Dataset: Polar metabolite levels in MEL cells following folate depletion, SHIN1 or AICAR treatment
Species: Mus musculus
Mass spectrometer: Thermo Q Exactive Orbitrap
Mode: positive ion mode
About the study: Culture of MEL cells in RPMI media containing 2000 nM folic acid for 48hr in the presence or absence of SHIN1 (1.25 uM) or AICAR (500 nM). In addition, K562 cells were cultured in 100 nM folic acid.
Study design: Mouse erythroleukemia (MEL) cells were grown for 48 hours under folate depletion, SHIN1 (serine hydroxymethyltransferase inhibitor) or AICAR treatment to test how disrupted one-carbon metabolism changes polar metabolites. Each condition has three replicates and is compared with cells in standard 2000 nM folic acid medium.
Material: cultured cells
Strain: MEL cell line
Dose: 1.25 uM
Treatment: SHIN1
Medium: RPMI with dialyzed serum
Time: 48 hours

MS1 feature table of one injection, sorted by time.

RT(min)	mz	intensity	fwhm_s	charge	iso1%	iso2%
3.42	276.077	1.0e6	13	-	-	-
3.42	373.055	9.3e5	13	1	23	-
3.42	236.998	8.2e5	21	-	-	-
3.42	352.121	7.7e5	15	-	-	-
3.42	434.058	7.5e5	16	-	-	-
3.42	185.082	6.0e5	19	-	-	-
3.42	109.040	5.2e5	27	-	-	-
3.42	389.029	4.4e5	12	-	-	-
3.42	526.139	4.0e5	13	-	-	-
3.42	276.020	3.9e5	10	-	-	-
3.42	234.077	3.6e5	20	-	-	-
3.42	131.034	3.5e5	14	-	-	-
3.42	412.126	3.1e5	20	-	-	-
3.42	232.045	3.0e5	16	-	-	-
3.42	593.093	2.8e5	16	-	-	-
3.42	392.135	2.8e5	11	-	-	-
3.44	588.139	2.0e6	14	1	27	-
3.44	290.093	1.9e6	13	-	-	-
3.44	255.034	1.9e6	17	-	-	-
3.44	587.142	1.7e6	14	-	-	-
3.44	215.016	1.7e6	16	-	-	-
3.44	435.055	1.4e6	16	1	16	-
3.44	194.084	9.5e5	20	-	-	-
3.44	126.066	8.8e5	13	-	-	-
3.44	482.171	6.5e5	13	-	-	-
3.44	221.077	5.3e5	11	-	-	-
3.44	177.057	5.2e5	17	-	-	-
3.44	219.067	4.7e5	14	-	-	-
3.44	586.145	4.5e5	11	-	-	-
3.44	243.207	4.1e5	19	-	-	-
3.44	253.067	3.7e5	6	-	-	-
3.44	378.084	3.3e5	19	-	-	-
3.44	177.040	3.1e5	13	-	-	-
3.44	186.059	2.9e5	20	-	-	-
3.44	144.029	2.8e5	13	-	-	-
3.44	451.029	2.7e5	10	-	-	-
3.44	81.530	2.6e5	13	-	-	-
3.44	438.177	2.3e5	7	-	-	-
3.44	399.121	2.2e5	4	-	-	-
3.44	252.972	2.1e5	3	-	-	-
3.45	332.084	4.3e5	11	-	-	-
3.45	412.162	2.8e5	14	-	-	-
3.45	292.990	2.3e5	11	-	-	-
3.47	203.067	1.8e6	16	-	-	-
3.47	208.082	1.7e6	20	-	-	-
3.47	119.034	1.5e6	13	-	-	-
3.47	277.016	1.3e6	16	-	-	-
3.47	249.078	1.1e6	14	-	-	-
3.47	340.123	9.2e5	14	-	-	-
3.47	121.076	9.1e5	20	-	-	-
3.47	231.067	8.6e5	13	-	-	-
3.47	354.156	8.3e5	17	-	-	-
3.47	293.103	7.3e5	10	-	-	-
3.47	244.093	6.9e5	14	-	-	-
3.47	172.024	6.9e5	21	-	-	-
3.47	439.173	6.2e5	13	-	-	-
3.47	147.077	4.7e5	19	-	-	-
3.47	347.054	4.7e5	10	-	-	-
3.47	721.593	4.0e5	6	-	-	-
3.47	141.036	4.0e5	14	-	-	-
3.47	397.114	3.8e5	17	-	-	-
3.47	159.046	3.7e5	14	-	-	-
3.47	427.137	3.5e5	14	-	-	-
3.47	345.079	3.4e5	14	-	-	-
3.47	199.119	3.3e5	13	-	-	-
3.47	266.114	3.3e5	13	-	-	-
3.47	128.034	2.9e5	16	-	-	-
3.47	380.119	2.9e5	30	-	-	-
3.47	731.607	2.6e5	9	-	-	-
3.47	164.092	2.4e5	14	-	-	-
3.47	284.233	2.2e5	26	-	-	-
3.47	330.084	9.0e5	15	-	-	-
3.47	329.133	5.6e5	9	-	-	-
3.49	275.087	1.6e6	14	-	-	-
3.49	190.035	1.1e6	19	-	-	-
3.49	137.071	1.0e6	14	-	-	-
3.49	129.035	7.1e5	14	-	-	-
3.49	273.060	6.1e5	15	-	-	-
3.49	414.104	5.6e5	3	-	-	-
3.49	275.124	5.3e5	18	-	-	-
3.49	404.103	4.8e5	13	-	-	-
3.49	377.136	4.5e5	14	-	-	-
3.49	205.082	3.8e5	34	-	-	-
3.49	396.130	3.7e5	16	-	-	-
3.49	447.105	3.6e5	14	1	23	-
3.49	274.065	3.5e5	5	-	-	-
3.49	397.126	3.2e5	16	-	-	-
3.49	196.061	3.0e5	13	-	-	-
3.49	403.066	2.9e5	14	-	-	-
3.49	394.115	2.8e5	7	-	-	-
3.49	446.109	2.6e5	9	-	-	-
3.49	365.089	2.5e5	4	-	-	-
3.49	325.971	2.4e5	6	-	-	-
3.49	718.538	2.4e5	10	-	-	-
3.49	268.103	2.2e5	7	-	-	-
3.49	489.120	2.1e5	11	-	-	-
3.52	501.170	1.6e6	13	1	25	-
3.52	168.087	1.2e6	14	-	-	-
3.52	139.087	6.0e5	16	-	-	-
3.52	692.558	2.7e5	6	-	-	-
3.52	382.098	2.3e5	17	-	-	-
3.52	316.050	2.3e5	11	-	-	-
3.54	377.163	3.1e5	11	-	-	-
3.54	244.079	2.7e5	6	-	-	-
3.54	418.098	2.6e5	11	-	-	-
3.54	379.088	2.6e5	6	-	-	-
3.54	225.049	2.5e5	11	-	-	-
3.54	256.082	2.4e5	10	-	-	-
3.54	422.166	2.3e5	9	-	-	-
3.54	463.137	5.1e5	11	-	-	-
3.56	186.090	1.3e6	20	-	-	-
3.56	380.136	9.3e5	14	-	-	-
3.56	193.078	7.1e5	17	-	-	-
3.56	105.055	6.2e5	11	-	-	-
3.56	334.077	5.9e5	23	1	26	-
3.56	315.130	5.8e5	7	-	-	-
3.56	150.112	5.8e5	6	-	-	-
3.56	455.195	5.1e5	9	1	13	-
3.56	283.092	5.1e5	17	-	-	-
3.56	364.116	4.1e5	14	-	-	-
3.56	285.125	3.3e5	9	-	-	-
3.56	511.162	2.8e5	6	-	-	-
3.56	463.049	2.4e5	3	-	-	-
3.56	211.072	2.3e5	13	-	-	-
3.56	136.062	2.2e5	7	-	-	-
3.56	381.086	2.2e5	14	-	-	-
3.57	365.113	1.4e6	14	1	20	-
3.57	371.126	5.4e5	13	-	-	-
3.59	398.110	1.2e6	20	-	-	-
3.59	421.162	1.2e6	7	-	-	-
3.59	317.050	1.1e6	23	1	19	-
3.59	245.077	9.2e5	34	-	-	-
3.59	429.148	6.6e5	10	-	-	-
3.59	319.084	5.7e5	13	1	24	-
3.59	217.119	4.9e5	20	-	-	-
3.59	525.138	4.4e5	16	-	-	-
3.59	173.092	4.0e5	13	-	-	-
3.59	512.159	3.8e5	11	-	-	-
3.59	359.076	3.6e5	9	-	-	-
3.59	104.107	3.4e5	19	-	-	-
3.59	579.201	3.1e5	7	-	-	-
3.59	387.151	3.0e5	12	-	-	-
3.59	457.098	3.0e5	7	-	-	-
3.59	420.166	2.7e5	10	-	-	-
3.59	192.082	2.6e5	9	-	-	-
3.59	361.057	2.3e5	11	-	-	-
3.59	353.125	1.3e6	9	-	-	-
3.59	458.094	4.4e5	11	1	9	-
3.61	128.090	6.4e5	23	-	-	-
3.61	298.108	3.5e5	10	-	-	-
3.61	379.140	2.9e5	14	-	-	-
3.61	380.100	2.5e5	11	-	-	-
3.61	462.140	2.4e5	4	-	-	-
3.63	113.038	1.1e6	11	-	-	-
3.63	91.717	5.4e5	11	-	-	-
3.63	372.130	3.7e5	9	-	-	-
3.63	304.145	2.5e5	10	-	-	-
3.63	414.168	2.3e5	11	-	-	-
3.64	299.105	1.5e6	10	1	26	-
3.66	289.055	1.3e6	13	1	13	-
3.66	113.063	1.3e6	16	-	-	-
3.66	232.155	8.7e5	17	-	-	-
3.66	305.142	7.5e5	14	-	-	-
3.66	208.077	4.9e5	20	-	-	-
3.66	289.066	4.5e5	6	-	-	-
3.66	242.065	3.5e5	21	-	-	-
3.66	377.146	3.1e5	17	1	13	-
3.66	272.106	2.8e5	7	-	-	-
3.66	770.605	2.5e5	7	-	-	-
3.66	297.108	2.2e5	13	-	-	-
3.68	126.055	9.7e5	16	-	-	-
3.68	157.078	8.0e5	14	-	-	-
3.68	82.053	5.7e5	14	-	-	-
3.68	191.049	4.7e5	16	-	-	-
3.68	218.018	3.5e5	11	-	-	-
3.68	96.058	2.7e5	6	-	-	-
3.68	256.082	2.6e5	4	-	-	-
3.68	374.072	2.4e5	4	-	-	-
3.71	312.110	7.8e5	17	-	-	-
3.71	299.135	6.0e5	6	-	-	-
3.71	160.107	4.8e5	14	-	-	-
3.71	222.061	3.8e5	26	-	-	-
3.71	139.068	3.6e5	11	-	-	-
3.71	233.121	3.5e5	10	-	-	-
3.71	315.082	2.8e5	19	-	-	-
3.71	288.060	2.7e5	14	-	-	-
3.71	301.055	2.6e5	13	-	-	-
3.71	112.489	2.5e5	10	-	-	-
3.73	257.094	9.8e5	10	-	-	-
3.73	216.019	7.2e5	14	-	-	-
3.73	185.102	4.9e5	7	-	-	-
3.73	564.120	3.7e5	16	-	-	-
3.73	358.075	3.2e5	11	-	-	-
3.73	74.097	2.8e5	34	-	-	-
3.73	450.125	2.6e5	13	-	-	-
3.73	369.351	2.2e5	4	-	-	-
3.75	318.082	1.7e6	36	-	-	-
3.75	113.082	1.2e6	14	-	-	-
3.75	199.035	5.4e5	24	-	-	-
3.75	703.575	4.6e5	6	-	-	-
3.75	735.573	4.5e5	24	-	-	-
3.75	81.045	4.3e5	19	-	-	-
3.75	799.669	3.3e5	41	-	-	-
3.75	209.103	3.1e5	26	-	-	-
3.75	702.544	2.3e5	9	-	-	-
3.76	385.017	3.1e5	10	-	-	-
3.78	156.077	1.6e6	16	-	-	-
3.78	113.083	8.9e5	13	-	-	-
3.78	152.071	8.6e5	14	-	-	-
3.78	811.669	3.9e5	29	-	-	-
3.78	184.061	3.9e5	14	-	-	-
3.78	189.104	2.4e5	9	-	-	-
3.78	256.098	2.3e5	4	-	-	-
3.80	319.114	1.6e6	22	-	-	-
3.80	99.055	1.1e6	13	-	-	-
3.80	369.043	7.7e5	16	1	18	-
3.80	260.124	5.0e5	21	-	-	-
3.80	317.098	3.9e5	30	-	-	-
3.80	329.116	3.6e5	12	-	-	-
3.80	232.101	3.5e5	19	-	-	-
3.80	91.717	3.3e5	6	-	-	-
3.80	211.072	3.0e5	20	-	-	-
3.80	417.064	2.8e5	19	1	7	-
3.80	416.083	2.4e5	10	-	-	-
3.80	732.588	2.3e5	7	-	-	-
3.80	124.039	2.2e5	9	-	-	-
3.82	113.077	2.0e6	10	-	-	-
3.82	412.109	5.7e5	21	-	-	-
3.82	342.140	4.4e5	15	1	24	-
3.82	241.093	3.1e5	13	-	-	-
3.85	262.092	1.7e6	21	1	11	-
3.85	150.055	1.0e6	11	-	-	-
3.85	303.082	8.5e5	16	1	5	-
3.85	375.121	7.1e5	12	1	18	-
3.85	526.141	3.7e5	14	-	-	-
3.85	142.050	3.5e5	26	-	-	-
3.85	83.060	2.6e5	19	-	-	-
3.85	337.131	2.6e5	11	-	-	-
3.85	289.073	2.5e5	9	-	-	-
3.85	236.113	2.5e5	17	-	-	-
3.85	306.100	2.2e5	14	-	-	-
3.85	287.146	2.2e5	17	-	-	-
3.87	174.076	1.2e6	14	-	-	-
3.87	186.076	1.1e6	22	-	-	-
3.87	151.080	7.0e5	22	-	-	-
3.87	145.061	6.0e5	13	-	-	-
3.87	159.077	4.9e5	39	-	-	-
3.87	229.155	4.7e5	23	-	-	-
3.87	113.024	4.2e5	9	-	-	-
3.87	104.107	3.4e5	37	-	-	-
3.87	361.105	3.2e5	11	-	-	-
3.87	198.088	2.7e5	9	-	-	-
3.87	121.040	2.5e5	13	-	-	-
3.87	476.104	2.5e5	17	1	42	-
3.87	224.077	2.4e5	17	-	-	-
3.87	294.118	2.3e5	19	-	-	-
3.87	188.019	2.2e5	11	-	-	-
3.87	204.051	2.2e5	20	-	-	-
3.87	129.066	2.2e5	13	-	-	-
3.88	384.094	2.2e5	11	-	-	-
3.90	203.066	1.1e6	19	-	-	-
3.90	228.062	6.9e5	32	-	-	-
3.90	220.045	6.0e5	24	-	-	-
3.90	146.981	5.2e5	29	-	-	-
3.90	256.093	4.5e5	23	-	-	-
3.90	234.134	3.3e5	26	-	-	-
3.90	291.119	2.9e5	24	-	-	-
3.90	244.082	2.1e5	10	-	-	-
3.92	185.056	1.3e6	20	-	-	-
3.92	321.056	1.2e6	13	1	11	-
3.92	241.082	6.9e5	20	-	-	-
3.92	197.056	6.1e5	16	-	-	-
3.92	279.159	4.6e5	21	-	-	-
3.92	230.066	3.9e5	22	-	-	-
3.92	774.599	2.5e5	29	-	-	-
3.92	258.060	2.2e5	21	-	-	-
3.93	320.059	3.3e5	13	-	-	-
3.94	215.067	1.2e6	30	-	-	-
3.94	144.982	1.2e6	30	-	-	-
3.94	204.087	7.7e5	29	-	-	-
3.94	218.080	7.6e5	14	-	-	-
3.94	814.633	3.6e5	36	-	-	-
3.94	719.578	3.3e5	29	-	-	-
3.94	184.072	3.1e5	14	-	-	-
3.94	183.077	2.9e5	16	-	-	-
3.94	186.040	2.5e5	17	-	-	-
3.94	441.143	2.2e5	7	-	-	-
3.94	273.108	2.2e5	28	-	-	-
3.95	403.152	2.4e5	34	-	-	-
3.97	180.078	1.6e6	9	-	-	-
3.97	404.147	1.1e6	11	1	15	-
3.97	201.051	8.1e5	23	-	-	-
3.97	172.080	6.0e5	19	-	-	-
3.97	746.570	4.1e5	32	-	-	-
3.97	231.061	4.0e5	26	-	-	-
3.97	332.096	3.8e5	10	-	-	-
3.97	130.159	3.4e5	32	-	-	-
3.97	246.061	3.0e5	27	-	-	-
3.97	173.056	2.9e5	20	-	-	-
3.97	242.114	2.9e5	43	-	-	-
3.97	277.119	2.8e5	6	1	10	-
3.97	235.093	2.7e5	17	-	-	-
3.97	266.025	2.5e5	26	-	-	-
3.97	721.594	2.4e5	27	-	-	-
3.97	180.067	2.4e5	6	-	-	-
3.97	730.539	2.4e5	11	-	-	-
3.97	382.115	2.4e5	4	-	-	-
3.99	248.077	1.2e6	19	-	-	-
3.99	153.066	9.3e5	20	-	-	-
3.99	180.076	5.5e5	20	-	-	-
3.99	225.087	4.4e5	33	-	-	-
3.99	128.107	4.3e5	26	-	-	-
3.99	266.104	3.4e5	17	-	-	-
3.99	199.181	2.4e5	17	-	-	-
3.99	770.606	2.3e5	17	-	-	-
4.02	171.040	9.9e5	34	-	-	-
4.02	343.114	6.8e5	26	-	-	-
4.02	706.539	5.6e5	40	1	40	-
4.02	782.568	4.5e5	19	-	-	-
4.02	789.619	3.9e5	49	-	-	-
4.02	808.585	3.3e5	17	-	-	-
4.02	116.034	3.3e5	14	-	-	-
4.02	704.523	2.9e5	10	-	-	-
4.02	313.103	2.6e5	22	-	-	-
4.02	321.082	1.3e6	58	-	-	-
4.04	785.589	3.4e5	22	-	-	-
4.04	745.594	2.9e5	34	-	-	-
4.04	810.600	2.3e5	13	-	-	-
4.04	143.062	2.2e5	10	-	-	-
4.04	158.154	2.1e5	6	-	-	-
4.06	348.093	1.1e6	45	-	-	-
4.06	190.071	7.5e5	33	-	-	-
4.06	172.061	7.3e5	47	-	-	-
4.06	205.087	4.8e5	19	-	-	-
4.06	74.060	2.2e5	16	-	-	-
4.09	213.087	1.5e6	24	-	-	-
4.09	206.083	1.4e6	29	1	19	-
4.09	227.103	8.6e5	26	-	-	-
4.09	274.103	7.5e5	19	1	17	-
4.09	114.092	5.6e5	24	-	-	-
4.09	409.126	4.5e5	16	1	8	-
4.09	787.668	3.7e5	67	-	-	-
4.09	114.055	2.9e5	43	-	-	-
4.09	195.077	2.7e5	16	-	-	-
4.09	471.127	2.4e5	13	-	-	-
4.09	227.066	2.4e5	11	-	-	-
4.09	241.155	2.2e5	17	-	-	-
4.11	229.082	1.2e6	40	-	-	-
4.11	249.108	1.0e6	29	-	-	-
4.11	203.103	9.0e5	17	-	-	-
4.11	115.050	7.3e5	14	-	-	-
4.11	72.044	6.0e5	17	-	-	-
4.11	229.097	2.4e5	10	-	-	-
4.11	83.060	2.3e5	9	-	-	-
4.14	367.152	1.5e6	20	1	17	-
4.14	250.092	1.3e6	33	-	-	-
4.14	219.114	8.7e5	21	-	-	-
4.14	283.064	8.1e5	28	-	-	-
4.14	202.069	7.0e5	29	-	-	-
4.14	282.118	5.4e5	20	1	18	-
4.14	113.035	4.7e5	10	-	-	-
4.14	775.640	4.1e5	36	-	-	-
4.14	88.039	3.7e5	36	-	-	-
4.14	366.156	3.7e5	17	-	-	-
4.14	132.077	2.9e5	10	-	-	-
4.14	382.115	2.8e5	4	-	-	-
4.14	124.087	2.5e5	50	-	-	-
4.14	366.121	2.4e5	19	-	-	-
4.16	162.040	7.9e5	37	-	-	-
4.16	95.024	7.9e5	13	-	-	-
4.16	234.061	7.5e5	44	-	-	-
4.16	391.175	3.0e5	21	-	-	-
4.16	146.165	3.0e5	27	-	-	-
4.16	272.076	2.5e5	29	-	-	-
4.16	772.585	2.4e5	33	-	-	-
4.16	179.093	2.3e5	13	-	-	-
4.16	439.174	2.2e5	13	-	-	-
4.18	87.052	2.0e6	13	-	-	-
4.18	125.071	1.9e6	7	-	-	-
4.18	81.045	1.6e6	16	-	-	-
4.18	302.107	7.4e5	19	-	-	-
4.18	226.119	7.2e5	26	-	-	-
4.18	274.090	4.4e5	15	-	-	-
4.18	250.075	3.9e5	9	-	-	-
4.18	136.077	3.9e5	93	-	-	-
4.18	202.035	3.6e5	30	-	-	-
4.18	362.038	3.4e5	19	1	6	-
4.18	84.044	3.1e5	40	-	-	-
4.21	380.049	3.5e5	11	-	-	-
4.21	183.094	2.6e5	31	-	-	-
4.21	770.605	2.3e5	11	-	-	-
4.21	291.082	2.1e5	30	-	-	-
4.23	490.121	7.3e5	10	1	21	-
4.23	471.113	4.0e5	13	-	-	-
4.23	306.030	2.4e5	11	-	-	-
4.25	367.140	1.4e6	13	-	-	-
4.25	163.060	1.2e6	14	-	-	-
4.25	276.072	4.3e5	27	-	-	-
4.25	258.109	3.8e5	19	-	-	-
4.25	163.080	3.1e5	30	-	-	-
